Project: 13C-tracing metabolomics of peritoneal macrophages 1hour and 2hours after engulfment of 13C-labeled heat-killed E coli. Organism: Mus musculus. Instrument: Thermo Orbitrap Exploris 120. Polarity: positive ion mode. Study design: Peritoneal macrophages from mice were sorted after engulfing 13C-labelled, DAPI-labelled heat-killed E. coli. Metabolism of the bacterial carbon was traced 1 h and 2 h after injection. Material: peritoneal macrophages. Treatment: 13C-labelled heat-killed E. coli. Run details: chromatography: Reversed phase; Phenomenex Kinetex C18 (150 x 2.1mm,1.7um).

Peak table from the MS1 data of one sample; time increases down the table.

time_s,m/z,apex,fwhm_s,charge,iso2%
39,119.086,2.1e5,65,1,-
39,293.083,1.1e5,3,-,-
39,364.065,7.8e4,1,-,-
39,339.038,4.9e4,5,-,-
39,101.060,4.6e4,10,-,-
39,194.118,7.3e5,1,-,-
39,248.149,5.2e5,1,-,-
39,710.221,4.4e5,1,-,-
39,139.050,4.3e5,1,-,-
39,709.935,4.2e5,1,-,-
39,828.090,4.1e5,1,3,-
39,827.922,4.1e5,1,2,-
39,123.055,3.9e5,1,-,-
39,710.078,3.8e5,1,-,-
39,182.081,3.0e5,1,-,-
39,828.591,2.7e5,1,-,-
39,210.112,2.7e5,1,-,-
39,710.364,2.3e5,1,-,-
39,310.087,1.9e5,1,-,-
39,241.155,1.8e5,1,-,-
39,246.181,1.8e5,1,-,-
39,770.567,1.6e5,1,-,-
39,88.112,1.5e5,1,-,-
39,215.016,1.5e5,1,-,-
39,150.058,1.3e5,1,-,-
39,450.032,1.2e5,1,-,-
39,770.733,1.2e5,1,-,-
39,73.275,1.1e5,2,-,-
39,236.998,9.2e4,1,-,-
39,170.081,8.6e4,1,-,-
39,710.508,8.2e4,1,-,-
39,122.097,6.2e4,1,-,-
39,208.982,5.1e4,3,-,-
40,218.139,1.2e6,1,1,-
40,261.058,2.2e5,2,-,-
40,116.144,1.0e5,1,-,-
40,533.016,6.4e4,4,-,-
40,556.001,4.8e4,2,-,-
40,129.091,4.7e4,5,-,-
40,129.052,4.7e4,1,-,-
40,158.154,4.5e4,8,-,-
40,153.139,1.9e5,3,-,-
40,383.965,1.1e5,5,-,-
40,372.995,4.7e4,5,-,-
40,389.973,1.3e6,5,1,-
40,509.932,3.2e5,5,1,-
40,324.002,1.9e5,5,-,-
40,370.999,1.3e5,5,-,-
40,255.232,1.1e5,67,1,-
40,629.891,8.9e4,5,-,-
40,387.978,8.2e4,4,-,-
40,457.961,5.4e4,4,-,-
40,487.950,4.5e5,5,1,-
40,173.078,8.2e4,2,-,-
41,132.102,2.4e5,1,-,-
41,365.996,1.5e5,5,-,-
41,277.062,1.4e5,1,-,-
41,607.909,1.1e5,4,-,-
41,258.110,2.9e5,2,-,-
41,403.968,2.5e5,4,1,31
41,360.884,5.0e4,5,-,-
41,192.138,4.6e4,2,-,-
41,727.868,4.5e4,3,-,-
41,585.927,1.6e5,4,-,-
41,150.128,1.1e5,4,-,-
41,705.886,4.8e4,3,-,-
42,465.968,7.9e5,5,1,-
42,126.022,3.3e5,2,-,-
42,316.078,2.7e5,2,-,-
42,563.945,1.2e5,2,-,-
42,78.770,1.2e5,4,-,-
42,332.057,6.6e4,5,-,-
42,86.097,5.2e4,2,-,-
42,171.138,5.1e4,32,-,-
42,345.994,5.0e4,2,-,-
42,463.973,5.0e4,4,-,-
42,878.018,4.8e4,2,-,-
42,100.076,2.2e5,17,-,-
42,660.083,2.0e5,8,1,-
42,317.056,1.6e5,6,-,-
42,140.011,1.2e5,4,-,-
42,174.957,1.2e5,4,-,-
42,350.015,1.0e5,8,-,-
42,249.108,9.7e4,2,-,-
42,187.071,9.2e4,4,-,-
42,780.041,8.4e4,4,-,-
42,116.995,6.5e4,6,-,-
42,199.180,5.5e4,5,-,-
42,102.055,4.9e4,4,-,-
42,468.976,4.6e4,5,-,-
42,434.992,4.5e4,4,-,-
42,758.059,1.2e5,4,1,-
42,176.010,9.9e4,6,-,-
42,446.995,8.8e4,3,-,-
42,130.050,7.4e4,6,-,-
42,674.077,7.1e4,4,1,-
42,810.971,6.7e4,4,-,-
42,471.024,6.6e4,2,-,-
42,100.989,6.4e4,7,-,-
42,355.011,5.8e4,8,-,-
42,381.986,1.3e6,3,1,28
42,202.078,1.1e6,18,-,-
42,73.275,2.4e5,2,-,-
42,218.984,1.3e5,5,-,-
42,429.022,1.1e5,4,-,-
42,441.991,1.0e5,4,-,-
42,132.066,8.4e4,4,-,-
42,345.017,7.1e4,8,-,-
42,399.996,6.2e4,4,-,-
42,560.079,6.2e4,4,-,-
42,203.007,6.1e4,5,-,-
43,349.018,8.6e5,6,1,36
43,302.019,4.3e5,8,1,-
43,81.521,3.0e5,2,-,-
43,343.212,1.6e5,65,1,-
43,541.963,1.3e5,3,-,-
43,283.263,1.2e5,66,1,-
43,448.291,1.2e5,2,-,-
43,307.113,4.5e4,4,-,-
43,99.512,9.3e5,2,-,-
43,160.060,5.8e5,2,1,-
43,195.968,1.7e5,5,-,-
43,379.991,8.0e4,3,-,-
43,83.060,7.3e4,9,-,-
43,115.076,5.5e4,11,-,-
43,227.201,5.4e4,65,-,-
43,369.352,5.0e4,9,-,-
43,177.958,1.2e5,4,-,-
43,170.096,1.2e5,65,-,-
43,252.944,1.1e5,5,-,-
43,275.934,6.6e4,3,-,-
43,203.103,6.1e4,3,-,-
43,111.020,1.0e6,2,-,-
43,235.092,6.9e5,5,1,-
43,344.014,6.6e5,9,-,-
43,294.096,5.7e5,4,-,-
43,112.018,3.5e5,2,-,-
43,236.957,2.0e5,5,-,-
43,736.077,1.6e5,3,-,-
43,315.095,9.3e4,4,-,-
43,280.097,5.7e4,14,-,-
43,187.126,5.0e4,8,-,-
43,175.090,4.9e4,9,-,-
43,275.960,4.7e4,6,-,-
43,113.060,4.5e4,8,-,-
44,189.087,5.1e5,5,1,-
44,247.093,4.3e5,4,1,-
44,175.012,2.3e5,8,2,-
44,76.039,1.1e5,8,-,-
44,342.015,9.2e4,6,-,-
44,119.001,6.9e4,4,-,-
44,641.109,6.4e4,4,-,-
44,111.550,5.6e4,5,-,-
44,540.933,5.2e4,3,-,-
44,689.017,5.0e4,4,-,-
44,774.024,4.8e4,2,-,-
44,123.055,4.9e5,3,-,-
44,788.989,2.0e5,5,1,-
44,111.039,1.4e5,4,-,-
44,331.045,1.1e5,6,-,-
44,238.952,7.5e4,4,-,-
44,150.014,5.9e4,12,-,-
44,638.100,8.0e5,5,1,-
44,132.102,3.7e5,4,-,-
44,636.105,7.5e4,4,-,-
44,88.076,7.1e4,8,-,-
44,213.185,5.5e4,6,-,-
44,354.012,5.0e4,8,-,-
44,172.977,7.5e5,2,-,-
44,141.114,2.8e5,3,-,-
44,70.013,2.1e5,5,-,-
44,186.993,1.4e5,10,-,-
44,69.045,1.2e5,7,-,-
44,158.037,7.3e4,5,-,-
44,210.009,6.8e4,5,-,-
44,103.019,6.3e4,5,-,-
44,187.000,5.3e4,11,-,-
44,676.048,5.3e4,5,-,-
44,110.522,5.2e4,1,-,-
44,653.094,5.1e4,4,-,-
44,134.039,4.5e4,5,-,-
45,90.507,2.9e5,2,-,-
45,166.026,2.1e5,5,-,-
45,98.014,1.4e5,13,-,-
45,708.039,1.2e5,6,1,-
45,140.996,7.3e4,12,-,-
45,694.020,6.4e4,5,-,-
45,177.087,6.3e4,7,-,-
45,127.979,6.2e4,8,-,-
45,371.020,5.7e4,18,-,-
45,310.087,5.4e4,5,-,-
45,105.520,4.7e4,2,-,-
45,185.154,4.6e4,44,-,-
45,81.521,6.3e5,3,-,-
45,99.531,4.0e5,24,-,-
45,175.031,2.9e5,5,-,-
45,168.983,1.7e5,6,-,-
45,224.948,8.3e4,6,-,-
45,96.515,6.4e4,5,-,-
45,241.216,5.0e4,67,-,-
